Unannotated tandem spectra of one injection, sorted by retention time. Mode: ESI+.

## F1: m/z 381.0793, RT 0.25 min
144.0711 2, 186.0765 3, 200.2514 3, 381.0787 100

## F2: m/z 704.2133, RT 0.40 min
145.0497 3, 163.0603 15, 325.1122 6, 353.0915 6, 362.0968 36, 363.1007 3, 365.1054 100, 366.1086 5

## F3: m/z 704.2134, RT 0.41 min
145.0495 5, 163.0599 14, 272.0647 4, 325.1136 4, 353.0914 6, 362.0970 35, 365.1055 100, 366.1096 6

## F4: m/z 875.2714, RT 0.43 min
362.0969 100, 363.0988 8, 533.1578 12, 533.6545 6

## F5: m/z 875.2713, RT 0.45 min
353.0903 6, 362.0966 100, 363.0998 8, 364.0956 4, 533.1547 12, 533.6587 5

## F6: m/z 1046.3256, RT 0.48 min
163.0598 6, 325.1110 4, 343.1216 3, 362.0972 100, 363.1012 7, 365.1033 13, 533.1542 30, 533.6568 16, 534.1584 6

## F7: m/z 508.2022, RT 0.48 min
107.0496 3, 120.0811 100, 121.0818 8, 131.0484 4, 149.0608 6, 163.0620 5, 166.0859 81, 167.0878 4, 365.1037 7

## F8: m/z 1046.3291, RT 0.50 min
163.0615 5, 325.1134 7, 343.1253 4, 362.0964 100, 363.0968 8, 365.1058 17, 533.1551 46, 533.6560 16, 534.1580 6

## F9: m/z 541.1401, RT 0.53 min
85.0272 6, 163.0597 8, 176.9639 6, 184.9772 6, 185.9573 5, 198.9691 6, 210.9670 6, 216.9763 9, 219.0059 6, 228.9848 10, 277.0003 100, 278.0013 12, 279.0036 13, 288.9976 8, 295.0106 25, 300.9963 10, 307.0108 12, 331.0129 7, 337.0218 19, 361.0825 10, 365.1048 9, 377.0367 6, 379.0313 55, 397.0437 73, 398.0541 7, 415.0458 6, 439.0477 7, 456.0469 10

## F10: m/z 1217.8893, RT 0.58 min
163.0600 6, 325.1140 14, 343.1248 7, 360.1498 6, 362.0963 100, 363.0956 8, 365.1056 13, 533.1519 89, 533.6552 34, 534.1594 12, 534.6576 4, 704.2090 6, 704.7088 4, 705.7115 4

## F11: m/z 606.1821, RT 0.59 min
91.0410 6, 145.0426 5, 161.0329 9, 191.0352 8, 200.0434 9, 221.1224 5, 251.0551 6, 263.0576 39, 264.0656 33, 272.0665 24, 274.0605 5, 279.0253 5, 281.0704 12, 282.0885 8, 321.0503 13, 345.0875 9, 353.0915 25, 354.0922 8, 362.0981 100, 363.0972 9, 365.1056 26, 381.0620 5, 399.0823 10, 435.1224 39, 437.1195 7

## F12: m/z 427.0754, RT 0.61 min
99.0028 5, 115.0420 5, 138.0548 5, 140.9827 6, 146.9934 7, 158.0213 5, 158.9953 6, 170.9963 32, 177.0038 6, 180.0023 5, 185.0072 18, 189.0063 15, 195.0152 8, 201.0069 15, 203.0217 7, 206.0470 5, 207.0176 11, 213.0094 8, 231.0257 8, 237.0350 9, 255.0385 5, 261.0275 53, 279.0386 100, 280.0389 10, 297.0482 11, 321.0477 8, 353.0927 8, 362.0904 5

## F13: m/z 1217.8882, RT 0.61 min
325.1100 5, 343.1227 5, 360.1463 6, 362.0968 100, 363.0998 12, 365.1057 15, 366.1093 3, 533.1536 88, 533.6570 34, 534.1589 19, 535.1541 3, 704.2178 10, 704.7100 5, 705.2123 4

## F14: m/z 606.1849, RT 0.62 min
111.0459 4, 149.0242 4, 153.0337 6, 182.0294 4, 191.0366 19, 200.0416 6, 210.9724 5, 212.0437 7, 219.0197 4, 224.0425 4, 263.0630 11, 264.0652 14, 271.0087 4, 272.0642 5, 280.0468 4, 281.0611 5, 282.0933 4, 302.0792 5, 321.0567 6, 345.0923 4, 353.0907 16, 362.0965 100, 363.0605 6, 363.1038 22, 365.1084 6, 425.1024 4, 426.1180 8, 435.1212 30

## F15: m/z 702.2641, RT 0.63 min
145.0493 15, 163.0600 37, 263.0577 5, 272.0659 8, 281.0698 8, 325.1121 13, 343.1240 5, 344.0880 6, 353.0913 14, 362.0960 100, 363.0991 4, 365.1047 15

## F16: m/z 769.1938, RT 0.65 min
185.9729 6, 261.0338 17, 261.1025 5, 268.0092 5, 279.0406 57, 280.0509 6, 297.0549 10, 321.0487 51, 358.0885 6, 365.1138 10, 366.1044 8, 391.0418 5, 394.0740 7, 419.0232 6, 427.0750 57, 428.0809 9, 429.0766 5, 441.0908 14, 483.1016 100, 484.1035 19, 485.1035 15, 486.1122 7, 512.1901 6, 603.1450 37, 604.1423 7, 605.1560 8, 622.0323 17, 623.0294 5

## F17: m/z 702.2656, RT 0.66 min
127.0383 4, 145.0494 7, 163.0588 25, 272.0645 9, 281.0692 9, 325.1143 14, 343.1225 3, 353.0913 16, 362.0964 100, 363.0999 6, 365.1040 11

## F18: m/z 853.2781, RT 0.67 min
168.0653 4, 204.0882 16, 325.0058 3, 362.0979 8, 365.1057 17, 366.1060 5, 366.1322 4, 435.1240 4, 483.0930 4, 508.1570 7, 511.1642 100, 512.1718 25, 513.1633 4

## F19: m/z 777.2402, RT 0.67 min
177.0070 5, 261.0574 6, 272.0799 5, 276.9986 25, 293.0733 5, 295.0156 6, 307.0156 9, 321.0508 6, 329.0327 7, 332.0842 5, 337.0191 9, 338.0262 6, 362.0938 100, 363.1183 6, 364.0936 6, 365.1039 15, 379.0314 5, 389.0475 4, 397.0404 22, 397.0965 5, 415.0536 4, 426.1347 6, 433.0160 24, 435.0201 6, 435.1266 60, 436.1260 6, 483.1072 9, 643.9948 5

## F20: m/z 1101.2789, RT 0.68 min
279.0379 11, 321.0465 5, 325.0530 4, 343.1276 4, 362.0986 7, 365.1092 9, 381.0731 4, 417.0488 16, 419.0394 11, 435.0577 31, 436.0595 6, 437.0559 4, 437.0743 6, 483.0998 41, 483.1664 4, 484.1064 8, 511.1584 4, 533.6550 7, 543.1266 9, 603.1414 100, 604.1536 14, 605.1422 5, 673.1753 5, 723.1827 23, 759.1602 61, 760.1642 14, 761.1623 16, 762.1625 6

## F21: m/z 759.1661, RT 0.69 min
147.1125 5, 189.9702 6, 261.0281 12, 263.0382 6, 279.0406 27, 280.0548 8, 281.0407 6, 297.0555 4, 317.9965 4, 321.0502 69, 322.0562 6, 340.0221 5, 365.1078 4, 393.0004 5, 393.0730 4, 399.0719 4, 417.0504 25, 419.0415 19, 435.0590 44, 437.0524 8, 437.1188 4, 483.1021 100, 484.1079 14, 485.1350 4, 502.1188 4, 603.1395 40, 604.1575 11

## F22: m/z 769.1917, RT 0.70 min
127.0363 5, 247.9628 6, 261.0284 20, 279.0402 34, 280.0511 6, 307.0345 10, 321.0496 49, 323.0513 11, 348.0071 6, 365.1056 14, 366.1116 10, 381.0755 7, 393.0759 11, 399.0821 6, 418.0711 6, 427.0748 41, 428.0800 9, 429.0731 8, 462.0215 6, 464.3069 9, 483.1005 100, 484.1131 19, 492.1176 6, 543.1276 7, 557.0518 5, 603.1409 27, 606.1359 7, 622.0311 14

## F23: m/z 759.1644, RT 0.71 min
191.0460 7, 236.9894 6, 255.0149 6, 261.0287 15, 279.0404 44, 280.0381 9, 285.0264 5, 297.0457 6, 321.0067 6, 321.0479 85, 323.0517 6, 325.9895 10, 365.1048 9, 381.0741 10, 417.0475 29, 419.0525 9, 435.0600 51, 437.0544 7, 480.0308 5, 483.1034 100, 484.1073 19, 485.1099 9, 512.1981 5, 527.5667 5, 603.1425 59, 604.1417 18, 663.0416 4, 759.1653 6

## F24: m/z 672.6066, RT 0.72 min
127.0395 8, 140.9906 6, 146.0244 7, 182.0307 7, 191.0375 15, 198.9661 6, 200.0406 6, 218.0544 7, 234.9397 8, 237.0231 7, 261.0381 9, 263.0586 11, 272.0642 42, 279.0401 18, 281.0696 26, 318.0102 7, 321.0455 22, 332.0832 14, 340.0279 6, 344.1034 6, 353.0917 58, 354.0930 7, 362.0963 100, 363.0579 7, 363.1006 28, 365.1128 7, 604.1422 7, 622.0318 15

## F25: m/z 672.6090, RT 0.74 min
152.0220 4, 175.0219 5, 182.0361 7, 191.0390 22, 200.0430 20, 213.0149 4, 254.0496 7, 261.0278 9, 263.0560 8, 272.0630 35, 273.0623 4, 274.0609 4, 279.0404 12, 279.0761 7, 281.0706 13, 321.0500 21, 323.0495 6, 344.0885 12, 345.0922 6, 348.0007 4, 353.0966 21, 361.0236 4, 362.0974 100, 363.0905 7, 391.0487 6, 402.0630 4, 483.1027 6, 622.0490 4

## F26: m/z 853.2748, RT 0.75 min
91.0361 4, 174.9963 5, 204.0905 5, 245.0752 4, 281.0371 5, 295.0080 7, 305.0789 5, 329.0462 5, 362.1100 6, 362.1471 6, 363.0929 4, 365.1044 27, 366.1372 10, 381.9921 5, 397.0522 4, 401.0019 4, 431.9523 5, 453.0352 4, 473.0206 5, 478.5095 6, 483.1001 5, 500.5423 4, 509.1101 4, 511.1615 100, 512.1664 17, 541.5615 6, 633.5593 5, 751.1769 4

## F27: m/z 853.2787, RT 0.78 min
138.0502 4, 164.0612 5, 204.0885 12, 205.0000 4, 205.0849 4, 318.0080 4, 337.0954 11, 339.0197 4, 365.1059 34, 381.9883 6, 391.0332 5, 478.0505 8, 483.2436 4, 508.1511 6, 511.1640 100, 511.2410 4, 512.1758 14, 519.5840 4, 519.7333 5, 544.0314 6, 548.3657 5, 549.0681 5, 554.1102 4, 571.0972 4, 609.1133 4, 647.0662 5, 748.1407 4, 776.0957 5

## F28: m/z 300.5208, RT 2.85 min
84.0835 5, 104.0525 4, 112.0878 8, 113.0711 5, 115.0855 10, 129.1044 6, 130.0860 9, 138.0661 12, 139.0588 3, 140.0809 7, 147.1146 13, 155.0829 14, 169.1324 27, 172.1044 5, 180.0771 4, 185.1032 5, 194.1292 5, 197.1021 100, 198.1072 9, 202.1154 3, 211.1550 4, 214.1295 53, 215.1354 3, 223.1222 3, 243.1815 4, 260.1947 11, 285.2032 25, 286.2006 4

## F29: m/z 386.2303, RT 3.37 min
115.0847 11, 132.1038 7, 138.0713 11, 139.1234 7, 155.0801 12, 172.1108 17, 179.0940 9, 186.1370 7, 197.1039 74, 198.1041 11, 199.1066 7, 214.1306 100, 233.1462 6, 250.0182 6, 252.1499 6, 268.1741 9, 268.9547 6, 285.2039 50, 286.2090 5, 296.1747 16, 312.2121 10, 313.1981 33, 314.2010 8, 328.1456 5, 356.2412 33, 368.2351 6, 370.2432 5, 382.2669 7

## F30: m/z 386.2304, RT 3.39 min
95.0632 5, 127.0873 6, 136.0838 10, 138.0621 6, 140.0805 5, 153.1080 6, 154.1206 5, 156.0950 6, 162.1135 5, 169.1353 10, 172.1100 20, 173.0779 6, 197.1029 100, 198.1066 12, 210.8943 6, 214.1291 81, 223.1180 7, 233.1582 6, 241.9687 5, 268.1758 7, 270.9255 6, 285.2010 45, 296.1766 12, 308.9832 5, 312.2166 23, 313.2041 24, 314.2002 8, 356.2412 35

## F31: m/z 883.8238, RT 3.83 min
136.0748 52, 169.1339 48, 183.1511 66, 197.1279 48, 199.1801 72, 205.1181 59, 211.1428 56, 227.1747 63, 230.1128 38, 252.1081 57, 280.1661 97, 282.1823 47, 298.1792 47, 334.1884 34, 341.2173 43, 365.2068 46, 426.2313 45, 448.2303 68, 540.7991 40, 572.3282 100, 572.8296 38, 589.3168 52, 589.8218 54, 729.4000 72, 730.4034 35, 804.4373 53, 862.4742 84, 863.4830 34

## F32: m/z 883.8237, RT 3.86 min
110.0719 40, 169.1344 77, 183.1508 70, 197.1280 54, 199.1777 73, 205.1159 73, 211.1434 50, 227.1765 81, 230.1107 40, 252.1076 59, 280.1672 67, 282.1811 69, 365.2106 40, 415.2584 56, 426.2389 45, 540.7888 50, 572.3284 50, 572.8308 45, 589.3124 54, 589.8168 46, 615.3592 46, 689.3750 67, 729.4016 83, 730.4135 45, 744.9032 43, 804.4340 74, 862.4813 100, 863.4792 47

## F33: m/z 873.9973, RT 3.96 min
143.1170 24, 169.1380 12, 171.1135 31, 211.1450 10, 212.1500 9, 213.1584 10, 225.1745 7, 226.1155 17, 227.1040 8, 244.1649 25, 270.1798 100, 271.1850 15, 340.2270 8, 367.2400 12, 383.2669 14, 466.3165 8, 481.3265 10, 565.2961 10, 584.3038 21, 584.8063 11, 602.8441 7, 682.3638 12, 682.8654 11, 717.3757 8, 738.9083 11, 762.1243 8, 825.3832 10, 834.3813 8

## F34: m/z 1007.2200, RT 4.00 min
136.0748 49, 169.1349 44, 183.1515 49, 197.1254 61, 205.1171 75, 230.1136 100, 252.1095 52, 258.1104 96, 280.1663 67, 282.1812 47, 298.1767 72, 371.1883 68, 426.2343 86, 484.2759 54, 572.3278 74, 572.8315 73, 644.3584 42, 644.8650 41, 726.3929 73, 729.4083 50, 784.9476 45, 785.4352 40, 862.4765 98, 863.4736 51, 929.4962 58, 938.4958 52, 939.0067 42, 1007.2210 45

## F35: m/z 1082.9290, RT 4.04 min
169.1328 60, 183.1479 51, 205.1166 42, 228.1356 56, 230.1125 53, 356.1954 65, 415.2531 65, 426.2279 85, 448.2270 49, 464.2270 52, 485.2369 98, 572.3287 69, 598.3199 56, 666.3530 50, 691.3599 38, 701.3743 46, 711.3987 44, 729.4111 40, 757.9282 53, 784.9437 93, 785.4432 61, 839.4495 71, 839.9633 73, 862.4741 100, 863.4825 57, 939.5465 44, 1043.5576 42, 1082.9342 55

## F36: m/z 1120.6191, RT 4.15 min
183.1473 27, 199.1784 56, 211.1463 33, 227.1745 40, 230.1122 36, 243.1105 46, 280.1659 29, 372.1535 35, 415.2552 42, 426.2325 41, 485.2329 29, 572.3270 31, 581.2863 29, 598.3198 71, 711.4056 42, 729.4065 29, 757.9111 27, 784.9434 67, 785.4423 54, 814.9610 38, 824.4969 28, 862.4809 100, 863.4802 41, 895.9957 52, 896.4993 38, 1108.6049 46, 1109.1099 33, 1120.6228 63

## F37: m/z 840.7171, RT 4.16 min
136.0757 39, 183.1477 55, 197.1295 32, 199.1814 100, 205.1176 80, 211.1456 58, 227.1743 76, 230.1145 39, 243.1091 38, 252.1096 51, 280.1645 90, 282.1750 43, 298.1784 54, 341.2163 33, 365.2088 37, 426.2336 37, 448.2344 58, 464.2232 33, 519.2681 49, 572.3305 58, 572.8323 34, 598.3263 44, 615.3561 35, 658.3655 35, 691.3487 47, 729.4031 51, 805.4418 31, 814.9517 35

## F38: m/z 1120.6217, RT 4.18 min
169.1348 63, 183.1488 50, 197.1304 49, 199.1799 92, 227.1760 83, 230.1124 49, 243.1088 60, 298.1750 58, 341.2227 42, 415.2561 48, 426.2342 98, 448.2259 59, 485.2307 47, 572.3279 60, 572.8325 42, 577.3079 46, 598.3194 98, 711.4034 61, 729.4025 45, 757.9166 46, 784.9406 100, 785.4410 83, 862.4731 98, 863.4830 49, 895.9892 88, 896.4899 68, 1109.1031 54, 1120.6233 65

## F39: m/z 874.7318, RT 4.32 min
110.0721 10, 169.1326 15, 170.1361 11, 183.1513 20, 195.0813 10, 197.1310 15, 199.1805 84, 200.1441 10, 205.1171 22, 211.1404 14, 227.1757 100, 243.1335 14, 252.1108 13, 280.1682 10, 282.1820 14, 339.1676 11, 340.2632 13, 448.2337 11, 454.3018 14, 462.2434 10, 485.2334 14, 572.3325 12, 583.3157 10, 598.3253 23, 701.4036 11, 729.4105 16, 862.4839 11, 874.7296 17

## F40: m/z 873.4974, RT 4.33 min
101.0715 39, 110.0718 20, 183.1500 47, 197.1312 19, 199.1821 95, 205.1182 57, 211.1435 39, 227.1753 100, 228.1336 23, 228.1842 29, 230.1134 22, 252.1119 40, 280.1642 26, 298.1791 31, 413.7376 17, 415.2545 24, 448.2290 30, 469.2766 19, 519.2721 30, 598.3160 31, 691.3516 19, 694.3775 19, 695.3765 19, 711.4055 25, 729.4016 24, 840.4443 18, 862.4741 36, 863.4755 31

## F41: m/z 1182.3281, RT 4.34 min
157.1331 46, 185.1279 90, 197.1266 19, 205.1172 24, 243.1092 18, 280.1688 17, 298.2133 100, 299.2160 19, 411.2975 20, 426.2353 24, 525.3418 24, 598.3214 19, 666.3629 22, 729.4018 24, 782.4421 20, 784.9427 39, 785.4416 44, 785.9411 20, 862.4773 49, 863.4800 23, 895.5200 19, 906.5223 19, 988.0566 16, 988.5624 27, 1008.6120 25, 1143.6451 84, 1144.6534 34, 1182.3136 19

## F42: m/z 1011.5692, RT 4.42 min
169.0986 35, 169.1316 38, 183.1493 16, 185.1670 17, 197.1282 25, 198.1274 16, 205.0979 18, 226.1176 100, 268.1686 72, 310.2122 35, 318.1781 29, 332.1956 21, 340.1657 29, 367.2355 41, 396.2175 17, 410.2372 24, 452.2147 18, 453.2442 29, 523.3296 20, 566.3302 36, 578.3298 23, 770.4208 37, 780.4732 15, 781.4774 16, 829.9821 15, 830.4958 25, 830.9762 15, 889.5455 19

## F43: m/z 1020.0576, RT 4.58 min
143.1163 54, 169.1338 100, 171.1121 43, 183.1492 22, 197.1296 43, 205.1214 23, 211.1442 35, 226.1189 23, 282.1829 33, 325.1862 95, 372.1516 21, 396.2241 66, 413.7311 20, 414.2322 22, 415.2544 27, 448.2264 21, 509.3103 38, 510.3100 23, 572.3303 27, 572.8323 45, 622.3998 21, 862.4773 29, 863.4781 20, 934.5283 19, 973.2815 20, 973.5212 34, 977.5318 35, 977.7729 30

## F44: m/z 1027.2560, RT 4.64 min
169.0985 34, 226.1201 92, 233.1635 26, 234.1695 26, 244.1655 50, 268.1690 79, 367.2344 57, 410.2400 100, 453.2423 50, 566.3329 40, 572.3282 31, 584.3102 71, 621.8564 27, 682.3643 42, 682.8588 31, 696.3723 35, 699.3313 31, 713.3989 72, 714.3999 38, 751.9304 28, 752.4403 42, 776.4667 46, 801.4844 36, 826.4835 57, 827.4894 31, 889.5484 28, 942.4877 34, 975.5652 35

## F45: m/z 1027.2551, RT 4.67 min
169.0945 33, 211.1440 42, 226.1181 100, 228.1315 16, 233.1309 16, 244.1620 24, 268.1639 55, 339.2433 17, 367.2353 16, 410.2382 38, 453.2432 30, 523.3225 21, 566.3321 17, 572.3382 24, 584.2975 36, 584.8115 19, 600.3147 19, 621.8701 21, 666.8837 19, 671.8993 15, 672.3945 25, 702.4004 17, 713.3905 45, 751.9332 29, 801.9696 24, 802.4713 17, 826.4855 32, 889.5445 19

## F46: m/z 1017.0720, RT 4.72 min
110.0719 22, 169.1334 100, 183.1484 16, 197.1293 75, 205.1183 44, 211.1463 29, 230.1095 18, 280.1633 36, 294.1790 27, 298.1754 28, 325.1839 47, 354.1754 16, 396.2231 53, 426.2316 25, 448.2268 30, 509.3093 39, 572.3281 30, 572.8350 30, 592.3417 22, 622.3949 40, 666.3505 16, 705.4312 19, 729.3893 26, 740.3622 21, 784.9286 17, 862.4735 23, 863.4706 22, 967.4949 20

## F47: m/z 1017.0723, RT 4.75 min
136.0752 15, 169.1332 100, 170.1368 16, 197.1292 77, 230.1130 13, 280.1668 35, 282.1810 21, 298.1742 23, 325.1872 35, 396.2266 21, 426.2378 15, 427.2400 14, 448.2256 14, 509.3033 20, 572.3312 28, 572.8298 18, 592.3480 31, 615.3622 14, 622.3964 27, 666.3616 16, 691.3434 17, 705.4261 17, 735.4727 17, 741.3806 13, 785.4427 15, 818.5129 14, 862.4695 27, 863.4783 20

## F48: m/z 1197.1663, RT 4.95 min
211.1431 12, 216.0687 8, 226.1183 24, 227.1171 9, 228.1371 10, 244.1311 9, 311.2059 13, 323.1690 10, 324.2351 7, 327.1689 17, 341.1754 8, 345.1767 100, 346.1802 17, 365.1980 7, 383.2067 9, 408.2585 12, 436.2534 19, 437.2490 9, 470.2491 9, 527.3238 11, 555.3060 16, 599.2932 7, 687.3806 16, 781.4219 12, 999.0422 8, 1059.6183 9, 1061.2760 9, 1164.9476 9

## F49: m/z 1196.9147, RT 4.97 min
183.1509 25, 226.1190 100, 257.1208 19, 309.1533 18, 310.1617 12, 323.1740 18, 327.1672 25, 345.1780 31, 388.1670 13, 408.2651 13, 422.2377 13, 436.2577 48, 437.2571 30, 438.2555 18, 440.2519 15, 469.2749 20, 511.2823 23, 598.3090 19, 599.3064 12, 624.3735 43, 687.3825 97, 687.8828 33, 688.3805 18, 697.3610 13, 780.4182 16, 1059.6379 16, 1060.6201 20, 1190.6500 14

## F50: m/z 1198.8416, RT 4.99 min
183.1480 23, 211.1431 31, 226.1183 100, 227.1193 23, 244.1651 21, 257.1263 14, 309.1538 16, 323.1711 28, 327.1648 21, 341.1851 15, 408.2596 17, 422.2384 14, 436.2566 55, 437.2550 14, 469.2753 21, 470.2439 13, 511.2872 34, 512.2930 13, 624.3705 31, 640.3740 14, 687.3798 81, 687.8858 46, 688.3853 26, 697.3685 17, 905.4980 14, 946.5236 15, 1059.6097 23, 1060.6213 21

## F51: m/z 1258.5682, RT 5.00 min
101.0712 15, 129.1010 17, 183.1491 27, 211.1425 13, 226.1179 100, 244.1325 30, 257.1220 15, 268.1656 13, 323.1729 34, 324.1790 16, 419.2271 15, 422.2425 25, 436.2531 76, 440.2476 27, 470.2397 16, 487.2659 12, 505.2411 17, 511.2861 30, 598.2932 18, 624.3741 20, 640.3726 19, 641.3829 13, 660.3416 16, 698.3793 12, 719.3928 14, 1016.0756 12, 1059.6115 22, 1166.1718 14

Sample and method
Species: Homo sapiens
Mass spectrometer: maXis
Sample: clinical group: healthy; material: breast milk; extract: methanol-water (4:1); method: positive ESI, C18 RP-UPLC, maXis Impact, 5 uL injection
